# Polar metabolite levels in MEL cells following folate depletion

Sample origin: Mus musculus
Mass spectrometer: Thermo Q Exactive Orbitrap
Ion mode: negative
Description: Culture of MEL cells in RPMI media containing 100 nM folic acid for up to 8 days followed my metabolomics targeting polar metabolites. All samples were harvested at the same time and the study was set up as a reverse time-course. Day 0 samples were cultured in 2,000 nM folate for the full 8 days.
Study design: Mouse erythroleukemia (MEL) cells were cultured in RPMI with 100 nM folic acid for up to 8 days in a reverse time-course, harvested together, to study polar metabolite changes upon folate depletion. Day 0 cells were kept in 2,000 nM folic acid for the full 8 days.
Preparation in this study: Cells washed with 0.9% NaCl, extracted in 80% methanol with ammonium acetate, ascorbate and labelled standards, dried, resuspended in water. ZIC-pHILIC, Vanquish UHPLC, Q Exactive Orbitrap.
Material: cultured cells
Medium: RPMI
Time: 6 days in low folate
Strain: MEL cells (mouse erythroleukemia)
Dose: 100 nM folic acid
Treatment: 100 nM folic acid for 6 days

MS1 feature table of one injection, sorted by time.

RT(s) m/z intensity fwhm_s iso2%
677 351.039 5.6e4 12 -
677 326.975 5.4e4 12 -
677 239.141 4.6e4 12 -
677 270.987 4.3e4 12 -
677 126.020 4.2e4 12 -
677 473.171 4.1e4 16 -
677 416.955 3.9e4 14 -
680 388.967 2.1e5 28 -
680 175.036 1.7e5 9 -
680 362.052 1.6e5 14 -
680 319.044 1.5e5 28 -
680 176.021 6.6e4 9 -
680 114.937 4.5e4 51 -
680 536.070 4.1e4 9 -
680 87.045 4.1e4 18 -
680 173.046 4.0e4 9 -
680 109.041 3.9e4 21 -
680 216.929 3.4e4 9 -
680 123.057 3.3e4 42 -
682 123.902 3.3e5 77 -
682 303.084 1.4e5 14 -
682 239.004 1.0e5 30 -
682 318.061 8.0e4 14 -
682 127.898 6.2e4 103 -
682 114.020 5.8e4 143 -
682 145.062 5.2e4 37 -
682 273.003 3.8e4 9 -
682 131.072 3.8e4 9 -
684 357.001 2.5e5 14 -
684 467.046 2.5e5 12 -
684 96.978 2.3e5 23 -
684 380.017 1.1e5 14 -
684 259.009 5.9e4 9 -
684 287.101 5.9e4 14 -
684 451.051 5.4e4 9 -
684 281.005 4.9e4 12 -
684 188.021 4.6e4 42 -
684 387.971 4.5e4 28 -
684 135.020 3.7e4 12 -
684 433.041 3.6e4 12 -
684 238.008 2.6e4 14 -
684 199.098 2.4e4 12 -
685 519.053 1.2e5 8 -
686 331.009 4.4e5 12 -
686 117.020 3.9e5 9 -
686 347.004 3.6e5 12 -
686 377.014 3.2e5 16 -
686 340.969 2.0e5 9 -
686 135.971 1.9e5 72 -
686 400.995 1.8e5 14 -
686 199.002 1.6e5 14 -
686 445.017 1.6e5 12 -
686 328.993 1.5e5 14 -
686 262.964 1.5e5 21 -
686 359.004 1.4e5 16 -
686 435.056 1.3e5 14 -
686 394.013 1.2e5 19 -
686 160.963 1.2e5 14 -
686 265.149 1.1e5 95 -
686 365.014 8.4e4 9 -
686 378.983 8.1e4 14 -
686 395.025 7.1e4 19 -
686 589.111 7.0e4 9 -
686 428.086 6.6e4 9 -
686 415.007 6.2e4 9 -
686 337.001 5.0e4 12 -
686 399.999 4.5e4 12 -
686 384.052 4.5e4 16 -
686 93.035 3.8e4 37 -
686 447.065 3.6e4 16 -
686 220.984 3.5e4 9 -
686 158.010 3.3e4 30 -
686 241.058 3.2e4 12 -
686 158.127 2.5e4 9 -
686 213.079 2.5e4 12 -
689 232.953 2.4e5 12 -
689 535.086 2.1e5 16 -
689 288.960 1.7e5 14 -
689 226.943 1.6e5 12 -
689 206.968 1.6e5 16 -
689 370.980 1.4e5 12 -
689 186.047 1.0e5 14 -
689 366.938 7.2e4 16 -
689 369.005 5.8e4 12 -
689 287.964 4.9e4 9 -
689 72.970 4.0e4 42 -
689 254.044 3.8e4 12 -
689 310.931 3.2e4 9 -
689 214.833 3.2e4 23 -
689 395.084 3.0e4 9 -
689 137.987 2.5e4 19 -
689 210.983 2.5e4 14 -
691 402.013 3.7e5 16 -
691 332.022 2.7e5 16 -
691 349.056 1.9e5 21 -
691 744.089 1.1e5 35 -
691 275.089 8.9e4 12 -
691 136.965 7.2e4 16 -
691 241.013 6.6e4 14 -
691 254.992 5.9e4 9 -
691 137.025 4.0e4 451 -
691 399.962 4.0e4 9 -
691 143.035 3.7e4 21 -
691 118.051 3.7e4 21 -
691 154.999 3.4e4 26 -
691 260.126 3.2e4 9 -
693 371.540 2.0e5 14 -
693 103.999 1.5e5 97 -
693 171.103 6.2e4 175 -
693 73.030 4.3e4 49 -
693 235.047 3.4e4 19 -
693 341.074 3.3e4 14 -
693 131.072 3.2e4 37 -
693 154.063 2.9e4 16 -
693 321.048 2.5e4 23 -
696 243.063 9.9e4 12 -
696 226.997 7.6e4 37 -
696 288.132 5.1e4 12 -
696 501.218 4.9e4 28 -
696 144.031 4.2e4 44 -
696 185.082 4.0e4 42 -
696 197.007 3.6e4 14 -
696 305.053 3.3e4 14 -
696 173.083 2.9e4 19 -
696 116.935 2.4e4 12 -
698 289.069 4.4e5 14 -
698 261.074 3.1e5 12 -
698 271.058 1.1e5 12 -
698 136.965 6.7e4 14 -
698 369.058 5.8e4 35 -
698 158.945 3.8e4 26 -
700 118.999 3.9e5 16 -
700 351.058 2.6e5 28 -
700 431.101 1.5e5 16 -
700 149.010 7.2e4 19 -
700 253.003 7.1e4 35 -
700 432.085 5.7e4 12 -
700 189.005 5.2e4 40 -
700 441.182 4.8e4 21 -
700 134.865 4.3e4 23 -
700 328.060 4.2e4 42 -
700 206.031 4.0e4 40 -
700 174.955 3.7e4 37 -
700 326.189 3.3e4 35 -
700 235.171 3.1e4 9 -
700 211.035 3.0e4 12 -
700 216.929 3.0e4 16 -
700 182.059 2.7e4 12 -
700 294.030 2.6e4 14 -
703 356.977 1.1e5 30 -
703 125.900 1.0e5 21 -
703 132.868 6.4e4 47 -
703 254.016 5.7e4 30 -
703 643.121 5.6e4 14 -
703 295.032 5.4e4 16 -
703 386.067 5.3e4 35 -
703 487.202 4.5e4 26 -
703 109.041 4.1e4 23 -
703 336.900 4.0e4 19 -
703 252.925 3.7e4 16 -
703 194.906 3.6e4 19 -
703 147.067 3.3e4 30 -
703 126.020 3.2e4 35 -
703 211.098 3.1e4 16 -
703 208.935 2.7e4 12 -
705 390.983 4.6e5 30 -
705 312.009 4.6e5 30 -
705 338.068 1.1e5 14 -
705 487.967 1.1e5 14 -
705 288.085 9.7e4 19 -
705 175.017 7.6e4 9 -
705 247.058 6.8e4 12 -
705 188.940 6.0e4 26 -
705 393.050 5.6e4 54 -
705 300.048 5.3e4 16 -
705 130.999 4.8e4 26 -
705 336.328 4.5e4 89 -
705 125.025 4.1e4 47 -
705 154.015 3.9e4 49 -
705 187.098 3.7e4 21 -
705 258.949 3.5e4 14 -
705 238.021 3.4e4 23 -
705 380.049 3.3e4 14 -
705 355.981 3.1e4 21 -
705 154.999 2.9e4 14 -
705 175.062 2.7e4 23 -
705 248.974 2.7e4 9 -
706 518.087 6.6e4 14 -
707 205.036 4.3e5 30 -
707 487.953 4.0e5 16 15
707 252.478 2.9e5 14 -
707 380.545 2.1e5 16 -
707 210.034 1.3e5 35 -
707 244.471 1.2e5 16 -
707 389.986 1.1e5 28 -
707 258.922 8.4e4 35 -
707 762.102 7.3e4 16 -
707 521.941 5.9e4 14 -
707 256.978 5.8e4 14 -
707 173.958 5.1e4 54 -
